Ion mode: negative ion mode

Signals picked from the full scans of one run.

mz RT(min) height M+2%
147.898 7.20 3.0e0 -
125.871 7.21 2.6e1 -
127.872 7.21 2.3e1 -
122.890 7.21 7.1e0 -
261.847 7.21 2.0e0 -
495.712 7.21 2.0e0 -
206.969 7.22 2.4e1 -
125.875 7.22 2.3e1 -
160.938 7.22 4.1e0 -
152.900 7.22 3.0e0 -
123.905 7.23 5.1e0 -
103.920 7.24 1.2e1 -
118.993 7.24 1.1e1 -
126.931 7.24 4.1e0 -
153.872 7.24 3.0e0 -
128.931 7.26 3.0e0 -
118.903 7.26 2.0e0 -
732.535 7.26 2.0e0 -
146.934 7.27 1.5e1 -
103.917 7.28 1.6e1 -
196.876 7.28 4.1e0 -
113.924 7.28 4.1e0 -
656.725 7.28 3.0e0 -
112.985 7.29 7.1e0 -
118.990 7.29 6.1e0 -
658.254 7.29 3.0e0 -
678.116 7.30 5.1e0 -
165.911 7.30 3.0e0 -
183.017 7.31 1.5e1 -
170.831 7.34 5.1e0 -
136.882 7.35 6.1e0 -
314.739 7.35 3.0e0 -
242.172 7.36 2.2e1 -
146.939 7.36 1.6e1 -
162.981 7.36 1.1e1 -
458.142 7.36 9.1e0 -
716.585 7.36 3.0e0 -
122.895 7.37 8.1e0 -
146.889 7.37 4.1e0 -
197.852 7.37 2.0e0 -
114.933 7.37 1.2e1 -
134.889 7.37 1.1e1 -
262.847 7.37 7.1e0 -
153.871 7.37 4.1e0 -
119.913 7.37 2.0e0 -
117.925 7.38 1.6e1 -
172.862 7.38 8.1e0 -
495.717 7.39 2.0e0 -
145.928 7.40 1.0e1 -
189.857 7.40 8.1e0 -
387.788 7.40 3.0e0 -
190.872 7.41 5.2e0 -
225.888 7.41 3.0e0 -
658.703 7.41 2.0e0 -
816.365 7.41 2.0e0 -
118.990 7.42 6.1e0 -
187.978 7.42 3.0e0 -
127.869 7.42 1.8e1 -
101.936 7.42 1.1e1 -
124.891 7.42 3.0e0 -
197.809 7.43 8.3e0 -
215.859 7.44 5.1e0 -
118.010 7.44 2.0e0 -
102.948 7.45 2.7e1 -
104.926 7.45 4.1e0 -
264.817 7.45 2.0e0 -
119.909 7.47 4.1e0 -
100.953 7.47 4.1e0 -
477.100 7.47 3.0e0 -
128.932 7.47 2.0e0 -
129.869 7.48 7.1e0 -
150.906 7.48 4.1e0 -
162.981 7.49 1.5e1 -
103.921 7.50 1.8e1 -
144.919 7.50 1.0e1 -
126.879 7.50 7.1e0 -
134.862 7.50 5.1e0 -
152.901 7.50 3.0e0 -
677.608 7.50 2.0e0 -
160.842 7.51 1.1e1 -
458.150 7.53 1.8e1 -
173.871 7.53 1.4e1 -
157.866 7.53 5.1e0 -
168.836 7.53 4.1e0 -
172.830 7.53 7.8e0 -
571.165 7.53 2.0e0 -
187.846 7.54 8.7e0 -
180.861 7.54 6.1e0 -
161.920 7.56 3.0e0 -
865.485 7.56 3.0e0 -
974.376 7.56 2.0e0 -
475.801 7.56 2.0e0 -
225.885 7.57 4.1e0 -
543.295 7.57 2.0e0 -
128.873 7.58 3.0e0 -
219.837 7.58 2.0e0 -
115.920 7.59 3.0e1 -
125.872 7.59 2.4e1 -
174.873 7.59 1.2e1 -
118.992 7.59 1.0e1 -
543.295 7.59 2.0e0 -
206.974 7.60 2.1e1 -
134.891 7.61 1.4e1 -
136.889 7.61 8.3e0 -
217.864 7.61 8.1e0 -
118.927 7.61 3.0e0 -
205.838 7.63 1.0e1 -
458.145 7.63 6.1e0 -
100.934 7.64 1.7e1 -
195.851 7.64 4.1e0 -
122.891 7.64 7.1e0 -
165.888 7.64 5.1e0 -
168.833 7.65 6.1e0 -
147.895 7.65 5.1e0 -
677.136 7.65 5.1e0 -
129.934 7.65 4.1e0 -
117.930 7.66 1.6e1 -
125.925 7.67 1.1e1 -
190.925 7.67 8.1e0 -
146.882 7.67 4.1e0 -
151.868 7.67 3.0e0 -
173.867 7.68 1.4e1 -
162.889 7.68 3.0e0 -
103.921 7.69 1.6e1 -
123.899 7.69 5.1e0 -
129.862 7.69 5.0e0 -
606.328 7.69 2.0e0 -
115.916 7.70 3.0e1 -
127.873 7.70 1.9e1 -
146.940 7.70 1.6e1 -
155.859 7.70 5.1e0 -
206.975 7.71 2.0e1 -
101.941 7.71 8.1e0 -
170.824 7.71 6.1e0 -
105.933 7.71 3.9e0 -
115.920 7.72 3.1e1 -
114.931 7.72 1.3e1 -
143.992 7.72 4.1e0 -
206.970 7.73 2.1e1 -
161.854 7.73 8.1e0 -
135.902 7.73 8.1e0 -
187.849 7.73 6.1e0 -
172.824 7.73 5.1e0 -
182.851 7.73 4.1e0 -
180.856 7.74 8.1e0 -
112.984 7.74 7.1e0 -
425.093 7.74 5.1e0 -
1174.239 7.74 3.0e0 -
104.925 7.74 2.0e0 -
177.911 7.75 2.0e0 -
100.930 7.75 2.4e1 -
170.830 7.75 1.2e1 -
183.012 7.76 1.2e1 -
216.856 7.78 5.1e0 -
242.810 7.79 2.0e0 -
134.984 7.80 2.1e1 -
187.864 7.80 6.1e0 -
157.858 7.80 5.0e0 -
152.906 7.80 3.0e0 -
1740.974 7.80 2.0e0 -
485.295 7.80 2.0e0 -
162.835 7.81 9.1e0 -
100.933 7.81 1.5e1 -
127.870 7.82 1.8e1 -
145.927 7.82 1.6e1 -
178.858 7.82 5.1e0 -
751.515 7.82 2.0e0 -
221.821 7.83 2.9e0 -
163.856 7.84 8.1e0 -
123.904 7.84 8.1e0 -
160.844 7.85 1.4e1 -
125.928 7.85 1.2e1 -
151.878 7.85 4.1e0 -
146.936 7.86 1.4e1 -
151.922 7.87 5.1e0 -
180.853 7.87 4.5e0 -
199.857 7.88 5.7e0 -
117.925 7.90 1.9e1 -
183.013 7.90 1.8e1 -
145.930 7.90 1.1e1 -
190.928 7.90 7.1e0 -
262.855 7.92 8.1e0 -
129.866 7.92 6.9e0 -
127.871 7.93 1.9e1 -
130.882 7.93 3.0e0 -
138.015 7.94 3.0e0 -
162.928 7.96 2.0e0 -
118.988 7.97 7.1e0 -
205.835 7.97 8.1e0 -
122.891 7.97 7.1e0 -
145.879 7.97 3.0e0 -
564.112 7.98 7.1e0 -
136.860 7.98 3.0e0 -
176.844 7.98 3.0e0 -
102.948 7.99 2.5e1 -
178.976 7.99 1.4e1 -
170.838 7.99 1.0e1 -
153.874 8.00 5.1e0 -
155.863 8.00 4.1e0 -
143.982 8.00 3.0e0 -
541.684 8.00 2.0e0 -
563.088 8.01 1.5e1 -
144.925 8.01 1.3e1 -
215.860 8.01 6.4e0 -
173.870 8.02 1.3e1 -
217.861 8.02 9.4e0 -
262.860 8.02 8.1e0 -
206.970 8.03 1.5e1 -
143.859 8.03 3.0e0 -
125.925 8.04 1.1e1 -
141.865 8.05 7.1e0 -
265.830 8.05 7.1e0 -
160.839 8.06 1.7e1 -
206.975 8.07 2.1e1 -
146.940 8.07 1.4e1 -
162.935 8.07 3.0e0 -
130.892 8.07 2.0e0 -
178.972 8.08 8.1e0 -
517.078 8.08 5.1e0 -
170.876 8.08 5.1e0 -
151.921 8.08 3.5e0 -
165.862 8.08 2.0e0 -
100.931 8.09 1.9e1 -
103.918 8.09 1.6e1 -
150.919 8.09 5.0e0 -
128.928 8.10 4.1e0 -
146.935 8.11 2.0e1 -
207.836 8.11 9.9e0 -
190.917 8.11 7.1e0 -
531.278 8.12 3.0e0 -
180.838 8.12 3.0e0 -
114.933 8.13 1.4e1 -
157.861 8.13 5.1e0 -
137.900 8.13 3.0e0 -
106.993 8.13 3.0e0 -
172.831 8.14 7.1e0 -
615.702 8.14 2.0e0 -
125.927 8.15 1.1e1 -
511.218 8.15 4.1e0 -
156.865 8.15 2.0e0 -
129.946 8.15 2.0e0 -
188.848 8.16 6.1e0 -
156.891 8.16 3.1e0 -
109.945 8.16 2.0e0 -
199.852 8.18 8.6e0 -
170.827 8.18 8.1e0 -
118.011 8.18 3.0e0 -
650.032 8.18 2.0e0 -
127.869 8.19 2.2e1 -
162.834 8.19 1.8e1 -
162.983 8.19 1.6e1 -
511.259 8.19 1.6e1 -
159.863 8.19 8.1e0 -
122.887 8.19 8.1e0 -
160.921 8.19 5.1e0 -
104.930 8.19 3.0e0 -
135.900 8.20 1.0e1 -
151.867 8.20 4.1e0 -
136.899 8.21 6.1e0 -
147.894 8.21 3.0e0 -
115.919 8.22 4.0e1 -
117.926 8.22 2.2e1 -
143.867 8.22 4.3e0 -
152.896 8.22 3.3e0 -
497.749 8.22 3.0e0 -
137.009 8.23 3.4e1 -
161.857 8.23 8.1e0 -
129.869 8.23 7.1e0 -
172.858 8.24 8.1e0 -
159.887 8.24 5.9e0 -
181.892 8.24 3.0e0 -
188.896 8.24 2.0e0 -
195.808 8.24 1.0e1 -
199.806 8.24 7.2e0 -
180.973 8.24 4.1e0 -
187.842 8.25 8.8e0 -
100.933 8.26 2.4e1 -
173.865 8.26 9.8e0 -
174.823 8.26 5.1e0 -
534.097 8.26 3.0e0 -
555.239 8.26 2.0e0 -
218.864 8.27 1.2e1 -
168.833 8.27 1.1e1 -
118.922 8.27 8.1e0 -
163.869 8.27 5.6e0 -
134.890 8.28 1.8e1 -
187.968 8.28 5.1e0 -
107.905 8.28 3.0e0 -
158.889 8.29 4.1e0 -
216.855 8.30 8.3e0 -
125.912 8.30 8.1e0 -
155.867 8.30 6.5e0 -
176.836 8.30 5.1e0 -
134.987 8.31 1.4e1 -
147.888 8.31 5.9e0 -
527.261 8.32 3.0e0 -
206.970 8.33 2.0e1 -
179.835 8.33 5.1e0 -
225.882 8.33 3.0e0 -
100.937 8.34 1.2e1 -
151.875 8.34 7.1e0 -
152.913 8.34 3.0e0 -
151.922 8.34 3.0e0 -
420.781 8.34 2.0e0 -
134.982 8.35 1.1e1 -
146.931 8.35 1.1e1 -
157.862 8.35 5.1e0 -
129.868 8.35 7.7e0 -
101.930 8.35 5.1e0 -
939.442 8.35 3.0e0 -
164.831 8.36 5.1e0 -
876.484 8.36 3.0e0 -
159.871 8.37 1.3e1 -
162.841 8.37 1.2e1 -
177.843 8.37 7.1e0 -
149.916 8.37 2.0e0 -
654.660 8.37 2.0e0 -
118.996 8.38 6.1e0 -
118.006 8.38 2.0e0 -
144.924 8.39 1.4e1 -
118.993 8.39 8.5e0 -
189.860 8.39 7.3e0 -
215.871 8.39 6.6e0 -
137.895 8.39 6.1e0 -
175.862 8.39 4.1e0 -
373.940 8.39 4.1e0 -
170.829 8.40 1.2e1 -
160.843 8.41 1.8e1 -
172.822 8.41 6.1e0 -
657.666 8.41 2.0e0 -
183.017 8.41 1.4e1 -
174.877 8.41 8.1e0 -
225.876 8.41 4.1e0 -
137.006 8.42 3.8e1 -
103.919 8.42 1.5e1 -
159.866 8.42 1.1e1 -
161.860 8.42 1.1e1 -
209.834 8.45 8.0e0 -
125.873 8.46 3.9e1 -
117.928 8.46 2.5e1 -
145.927 8.46 1.5e1 -
141.863 8.46 1.1e1 -
127.870 8.46 2.1e1 -
114.935 8.46 1.5e1 -
511.241 8.46 1.2e1 -
183.013 8.47 1.4e1 -
162.839 8.47 1.4e1 -
272.785 8.47 5.1e0 -
185.886 8.47 3.0e0 -
161.872 8.48 8.1e0 -
118.933 8.48 7.5e0 -
195.811 8.49 1.4e1 -
125.923 8.50 8.1e0 -
192.914 8.50 2.0e0 -
102.949 8.51 2.9e1 -
162.982 8.51 1.5e1 -
101.936 8.51 8.0e0 -
173.870 8.52 1.1e1 -
172.859 8.52 9.1e0 -
122.894 8.52 8.6e0 -
127.870 8.52 2.5e1 -
217.860 8.52 9.1e0 -
189.864 8.52 6.1e0 -
206.972 8.53 1.7e1 -
125.926 8.53 1.5e1 -
103.918 8.53 1.3e1 -
225.795 8.53 3.0e0 -
158.891 8.53 2.0e0 -
732.512 8.53 2.0e0 -
378.773 8.54 6.1e0 -
469.788 8.54 5.1e0 -
118.988 8.55 5.9e0 -
134.986 8.56 1.3e1 -
216.849 8.56 7.3e0 -
113.920 8.56 5.1e0 -
163.896 8.56 4.1e0 -
165.861 8.56 3.0e0 -
152.886 8.56 3.0e0 -
162.834 8.57 1.5e1 -
161.856 8.57 1.1e1 -
112.985 8.57 8.1e0 -
123.909 8.57 5.1e0 -
206.826 8.57 4.1e0 -
129.869 8.58 8.1e0 -
135.903 8.58 6.1e0 -
170.834 8.59 1.3e1 -
134.895 8.60 1.3e1 -
197.810 8.60 1.2e1 -
118.993 8.60 9.1e0 -
174.827 8.60 4.6e0 -
233.829 8.61 2.0e0 -
100.932 8.62 2.3e1 -
117.924 8.62 2.1e1 -
206.972 8.62 1.9e1 -
217.864 8.62 8.6e0 -
195.815 8.63 1.2e1 -
205.838 8.64 1.3e1 -
159.985 8.64 2.0e0 -
202.921 8.64 2.0e0 -
936.370 8.64 2.0e0 -
